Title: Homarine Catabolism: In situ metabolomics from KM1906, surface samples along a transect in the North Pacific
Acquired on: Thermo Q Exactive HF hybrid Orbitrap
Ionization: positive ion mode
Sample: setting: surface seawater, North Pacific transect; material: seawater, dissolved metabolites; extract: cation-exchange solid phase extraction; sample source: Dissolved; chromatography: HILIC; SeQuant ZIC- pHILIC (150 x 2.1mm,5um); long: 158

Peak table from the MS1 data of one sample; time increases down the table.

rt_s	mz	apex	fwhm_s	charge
914	500.891	4.4e4	148	-
916	139.988	2.4e4	70	-
917	238.035	1.2e5	21	1
917	573.913	3.2e4	98	-
917	207.018	1.9e4	55	-
918	304.248	1.8e4	93	-
919	77.039	3.3e4	22	-
919	220.024	2.2e4	18	-
921	108.081	1.8e4	43	-
921	208.127	1.7e4	167	-
922	495.935	4.2e4	94	-
923	151.112	1.6e4	45	-
924	193.002	1.9e4	78	-
927	417.957	2.2e4	106	-
927	526.888	2.0e4	64	-
928	77.039	2.7e4	9	-
935	127.062	2.0e4	10	-
935	206.140	2.0e4	46	-
935	121.051	1.9e4	15	-
936	96.045	8.8e4	24	-
936	97.040	7.5e4	22	-
936	96.056	7.4e4	14	-
936	85.051	6.1e4	12	-
936	120.056	5.9e4	13	-
936	159.022	5.2e4	4	-
936	123.056	4.8e4	15	-
936	69.045	4.1e4	8	-
936	77.039	3.8e4	8	-
936	97.051	3.2e4	12	-
936	107.061	2.8e4	5	-
936	86.097	2.7e4	19	-
936	135.067	2.4e4	7	-
936	106.066	2.4e4	7	-
936	366.917	2.3e4	38	-
936	125.108	2.0e4	13	-
936	539.924	1.9e4	33	-
936	144.081	1.8e4	15	-
937	99.067	1.8e4	22	-
937	188.128	1.7e4	129	-
938	70.041	2.2e4	14	-
940	578.868	3.5e4	167	-
940	499.894	2.3e4	69	-
940	117.103	2.1e4	44	-
940	212.165	1.7e4	25	-
941	519.901	1.7e4	25	-
942	288.940	2.0e4	15	-
943	392.960	4.6e4	170	-
943	112.087	2.0e4	77	-
944	241.004	1.9e4	77	-
945	122.060	1.7e4	36	-
946	73.066	1.8e4	75	-
947	124.040	2.2e4	85	-
947	512.949	2.0e4	72	-
947	140.107	1.9e4	26	-
948	494.939	2.1e4	42	-
949	548.869	1.9e4	23	-
950	435.951	3.0e4	92	-
950	591.923	2.0e4	67	-
950	426.884	1.8e4	36	-
951	513.946	3.0e4	85	1
951	424.264	2.9e4	60	-
951	170.154	1.9e4	25	-
954	626.846	2.2e4	25	-
955	182.027	1.9e4	15	-
957	111.092	1.4e5	4	-
957	230.175	1.6e4	24	-
958	622.876	2.0e4	55	-
958	320.969	1.9e4	45	-
959	470.938	2.5e4	15	-
960	599.909	1.7e4	33	-
961	572.916	1.6e4	13	-
962	468.942	2.0e4	31	-
963	210.197	1.9e4	32	-
964	357.973	3.1e4	58	-
964	133.097	2.9e4	42	-
964	393.958	2.7e4	65	-
964	115.076	1.7e4	35	-
967	604.865	2.1e4	74	-
976	102.034	1.7e4	13	-
977	462.147	1.8e4	102	-
977	128.082	1.8e4	24	-
978	112.062	1.3e5	15	-
978	97.051	2.1e4	13	-
978	159.022	1.8e4	8	-
978	70.041	1.7e4	25	-
979	96.056	4.8e4	9	-
979	130.061	2.0e4	35	-
979	115.051	1.8e4	138	-
979	521.932	1.8e4	19	-
979	189.114	1.7e4	47	-
980	85.051	4.1e4	19	-
980	124.039	2.5e4	26	-
981	188.128	1.9e4	32	-
982	362.929	2.5e4	21	-
982	254.988	2.0e4	10	-
985	77.039	4.0e4	45	-
990	110.060	2.2e4	26	-
994	390.964	4.9e4	153	-
994	501.889	1.8e4	109	-
996	243.937	2.0e4	62	-
1003	188.128	1.8e4	30	-
1005	60.045	1.0e5	102	1
1007	678.827	1.9e4	13	-
1007	356.280	1.7e4	30	-
1008	426.884	2.0e4	40	-
1009	517.905	1.9e4	55	-
1009	579.867	1.7e4	60	-
1010	504.862	2.9e4	91	-
1011	244.933	5.2e4	175	-
1011	577.871	2.1e4	64	-
1015	367.094	2.6e4	17	-
1016	179.064	2.0e4	35	-
1016	152.128	1.8e4	272	-
1016	166.050	1.8e4	46	-
1017	139.123	1.2e5	430	-
1017	457.880	2.9e4	39	-
1017	443.899	2.2e4	19	-
1019	440.906	2.7e4	118	-
1020	124.051	2.9e4	23	-
1020	473.898	2.5e4	47	-
1020	206.140	1.8e4	96	-
1021	444.895	2.9e4	100	-
1022	230.175	1.7e4	161	-
1023	77.039	4.2e4	21	-
1025	397.916	4.8e4	105	-
1026	399.891	6.4e4	66	-
1027	261.121	1.7e4	40	-
1028	552.871	2.2e4	56	-
1029	141.051	4.9e4	242	-
1029	521.876	1.7e4	101	-
1030	382.877	5.7e4	74	-
1030	600.850	2.4e4	40	-
1032	456.883	2.7e4	66	-
1032	344.892	2.5e4	80	-
1032	356.881	2.1e4	50	-
1032	416.861	2.0e4	6	-
1033	595.882	1.8e4	63	-
1034	476.891	2.1e4	37	-
1035	203.956	4.0e4	64	-
1035	398.913	2.7e4	90	-
1035	674.856	1.9e4	18	-
1036	77.039	4.0e4	11	-
1036	522.873	3.7e4	68	-
1037	153.077	2.3e4	10	-
1038	322.910	9.1e4	185	1
1038	313.984	4.2e4	49	-
1038	321.914	2.8e4	77	-
1038	582.839	2.7e4	56	-
1038	186.944	2.4e4	53	-
1038	581.843	1.8e4	21	-
1038	317.943	1.7e4	25	-
1038	213.278	1.7e4	29	-
1038	395.920	4.8e4	104	-
1038	164.921	2.0e4	66	-
1038	227.259	1.7e4	39	-
1038	404.859	1.6e4	71	-
1039	294.952	3.4e4	52	-
1039	402.885	3.0e4	37	-
1039	266.915	2.1e4	90	-
1039	142.939	2.0e4	38	-
1040	475.894	2.9e4	78	-
1043	318.939	4.7e4	60	-
1044	304.900	3.6e4	89	-
1044	143.107	1.8e4	12	-
1044	379.902	1.7e4	52	-
1045	162.929	7.9e4	67	-
1046	422.870	4.6e4	66	-
1046	140.959	2.7e4	49	-
1046	479.863	2.3e4	38	-
1046	447.347	1.7e4	7	-
1046	356.280	1.6e4	32	-
1047	250.051	2.2e4	69	-
1048	164.930	2.9e4	45	-
1048	482.837	1.9e4	57	-
1048	211.097	1.7e4	23	-
1049	381.881	1.9e4	26	-
1051	144.928	6.1e4	59	-
1052	502.882	2.1e4	38	-
1054	202.922	5.8e4	59	-
1054	128.082	1.7e4	30	-
1055	268.893	1.7e4	23	-
1057	278.903	4.6e4	53	-
1057	478.866	4.2e4	41	-
1057	234.918	3.6e4	41	-
1057	120.973	2.2e4	60	-
1057	340.268	1.9e4	168	-
1058	401.887	5.6e4	74	-
1058	220.925	2.7e4	53	-
1059	168.946	5.1e4	51	-
1059	218.936	3.5e4	51	-
1059	573.913	1.9e4	20	-
1060	112.062	1.4e5	18	-
1060	106.066	1.9e4	13	-
1060	97.051	1.7e4	29	-
1060	186.953	1.7e4	53	-
1061	142.948	3.8e4	55	-
1061	69.045	2.9e4	24	-
1061	240.919	2.0e4	48	-
1061	70.041	1.9e4	17	-
1061	89.060	1.7e4	77	-
1062	300.885	2.0e4	40	-
1063	341.104	1.0e5	297	-
1063	375.938	2.0e4	23	-
1065	77.039	4.5e4	32	-
1065	228.105	1.9e4	86	-
1066	480.818	1.8e4	7	-
1066	232.114	1.7e4	9	-
1066	213.078	1.7e4	32	-
1067	312.041	2.3e4	41	-
1067	159.022	2.2e4	18	-
1067	544.799	2.0e4	19	-
1067	211.062	1.8e4	35	-
1067	212.212	1.7e4	27	-
1067	202.144	1.7e4	81	-
1067	264.893	3.9e4	16	-
1067	322.826	3.3e4	12	-
1067	325.886	2.1e4	22	-
1068	303.915	1.0e5	19	-
1068	347.879	7.3e4	18	-
1068	285.964	6.7e4	16	-
1068	522.817	2.1e4	19	-
1068	139.075	1.8e4	18	-
1069	111.092	1.4e5	189	-
1069	362.848	6.7e4	20	-
1069	788.811	2.7e4	10	-
1069	516.864	2.7e4	14	-
1069	286.874	1.8e4	18	-
1070	360.906	1.3e5	17	-
1070	340.866	1.0e5	19	-
1070	536.841	8.8e4	14	-
1070	776.740	7.0e4	9	-
1070	568.734	4.6e4	15	-
1070	382.889	4.6e4	18	-
1070	592.836	3.3e4	12	-
1070	298.960	2.9e4	13	-
1070	535.781	2.9e4	8	-
1070	366.911	2.6e4	17	-
1070	562.810	2.5e4	20	-
1070	540.743	2.0e4	9	-
1070	462.147	2.0e4	14	-
1070	112.087	2.0e4	43	-
1070	603.743	1.9e4	14	-
1071	502.787	7.3e4	11	-
1071	754.758	4.1e4	9	-
1071	793.767	4.0e4	9	-
1071	798.721	3.7e4	10	-
1071	517.862	3.2e4	15	-
1071	581.761	2.8e4	10	-
1071	803.677	2.6e4	10	-
1071	258.930	2.4e4	14	-
1071	539.844	2.3e4	16	-
1071	227.255	2.0e4	55	-
1072	547.846	3.8e4	13	-
1072	344.929	2.9e4	16	-
1072	439.884	2.5e4	19	-
1073	546.752	1.4e5	15	-
1073	497.832	1.0e5	10	-
1073	278.862	6.1e4	15	-
1073	217.107	4.3e4	410	-
1073	319.880	3.9e4	16	-
1073	597.792	3.8e4	13	-
1073	771.785	3.7e4	9	-
1073	569.828	3.0e4	12	-
1073	576.806	2.4e4	8	-
1073	303.903	2.1e4	48	-
1073	521.819	2.0e4	16	-
1073	216.160	1.8e4	61	-
1073	143.107	1.7e4	11	-
1074	335.910	1.2e5	18	-
1074	781.696	4.6e4	9	-
1074	341.862	3.6e4	19	-
1074	602.747	3.2e4	15	-
1074	542.890	2.9e4	13	-
1074	562.720	1.9e4	14	-
1074	337.890	1.9e4	16	-
1074	100.040	1.8e4	15	-
1074	495.849	1.8e4	18	-
1074	423.915	1.8e4	19	-
1075	541.797	1.0e5	13	-
1075	77.039	4.0e4	7	-
1075	624.729	2.5e4	12	-
1075	363.844	2.2e4	21	-
1075	352.937	2.2e4	19	-
1075	302.991	2.0e4	14	-
1075	381.854	1.7e4	19	-
1076	307.946	1.1e5	19	-
1076	357.892	3.1e4	19	-
1076	520.355	2.8e4	19	-
1076	212.165	2.1e4	6	-
1076	159.149	1.9e4	45	-
1077	300.844	5.9e4	20	-
1077	164.136	2.5e4	6	-
1077	159.065	1.8e4	138	-
1078	384.830	2.5e4	19	-
1078	640.787	2.2e4	22	-
1078	60.058	2.2e4	51	-
1078	480.818	2.1e4	9	-
1078	183.102	1.8e4	21	-
1078	71.050	1.6e4	57	-
1079	328.834	6.3e4	20	-
1079	77.039	4.6e4	13	-
1079	284.197	3.6e4	38	-
1079	584.792	2.7e4	12	-
1079	662.769	1.9e4	19	-
1079	447.348	1.7e4	23	-
1082	73.066	1.8e4	151	-
1083	167.107	2.6e4	45	-
1083	504.862	2.5e4	8	-
1083	115.076	1.8e4	18	-
1083	113.060	1.7e4	20	-
1084	395.920	4.1e4	137	-
1084	103.087	1.9e4	47	-
1084	444.895	1.8e4	15	-
1086	195.122	1.8e4	17	-
1087	214.984	1.7e4	27	-
1089	522.873	2.1e4	48	-
1091	500.891	2.1e4	69	-
1094	396.916	1.4e5	157	-
1094	300.928	2.3e4	84	-
1094	384.403	1.8e4	85	-
1095	165.068	1.8e4	9	-
1095	393.958	1.7e4	27	-
1095	518.902	1.7e4	39	-
1096	210.196	1.7e4	15	-
1099	473.898	2.1e4	127	-
1100	354.926	9.8e4	12	-
1100	240.143	1.7e4	12	-
1101	364.837	1.2e5	11	-
1101	408.801	2.1e4	10	-
1101	442.815	1.7e4	9	-
1102	313.996	1.9e4	82	-
1103	359.881	6.9e4	12	-
1103	113.060	1.9e4	18	-
1104	100.113	1.1e5	16	-
1104	386.819	5.7e4	11	-
1104	97.051	3.5e4	12	-
1104	106.066	3.0e4	13	-
1104	107.061	2.4e4	11	-
1104	502.882	2.3e4	11	-
1104	84.045	2.0e4	20	-
1104	462.854	1.8e4	10	-
1104	148.112	1.8e4	45	-
1105	97.040	8.1e4	11	-
1105	96.045	6.8e4	23	-
1105	85.051	6.4e4	15	-
1105	96.056	6.1e4	20	-
1105	120.056	6.0e4	16	-
1105	69.045	5.2e4	10	-
1105	127.073	3.7e4	13	-
1105	159.022	3.4e4	9	-
1105	113.046	2.7e4	11	-
1105	86.097	2.4e4	18	-
1105	82.066	1.8e4	28	-
1106	84.056	4.7e4	37	-
1106	107.967	1.9e4	89	-
1108	70.041	2.8e4	17	-
1108	98.061	1.7e4	54	-
1109	123.056	3.6e4	25	-
1109	84.058	1.7e4	52	-
1109	99.067	1.6e4	105	-
1109	474.894	6.5e4	149	-
1109	77.039	4.4e4	33	-
1109	402.885	3.1e4	59	-
1109	600.850	2.0e4	86	-
1109	178.123	1.9e4	54	-
1109	73.077	1.7e4	99	-
1110	89.108	4.2e4	241	-
1111	213.078	2.0e4	97	-
1111	110.060	2.0e4	158	-
1111	211.097	1.7e4	43	-
1112	578.868	1.7e4	34	-
1112	125.096	1.6e4	72	-
1113	475.894	2.5e4	59	-
1114	93.041	1.8e4	68	-
1115	175.119	4.7e4	29	-
1115	404.859	1.8e4	48	-
1116	294.952	4.5e4	236	-
1116	469.939	4.2e4	77	1
1116	457.880	3.0e4	79	-
1116	362.929	2.2e4	42	-
1116	335.978	1.9e4	69	-
1116	227.252	1.8e4	48	-
1116	165.068	1.8e4	12	-
1117	125.082	2.0e4	43	-
1117	127.087	1.9e4	50	-
1117	156.077	1.8e4	12	-
1120	552.872	2.0e4	74	-
1122	506.853	1.9e4	55	-
1123	322.910	8.2e4	195	-
1123	89.035	2.8e4	193	-
1123	156.991	2.2e4	62	-
1123	100.113	9.9e4	199	-
1123	582.839	1.9e4	77	-
1123	252.046	1.8e4	37	-
1123	170.154	1.7e4	28	-
1124	333.056	2.2e4	20	-
1124	462.147	1.9e4	76	-
1124	480.859	1.8e4	48	-
1125	399.891	5.6e4	191	-
1125	142.939	2.9e4	215	-
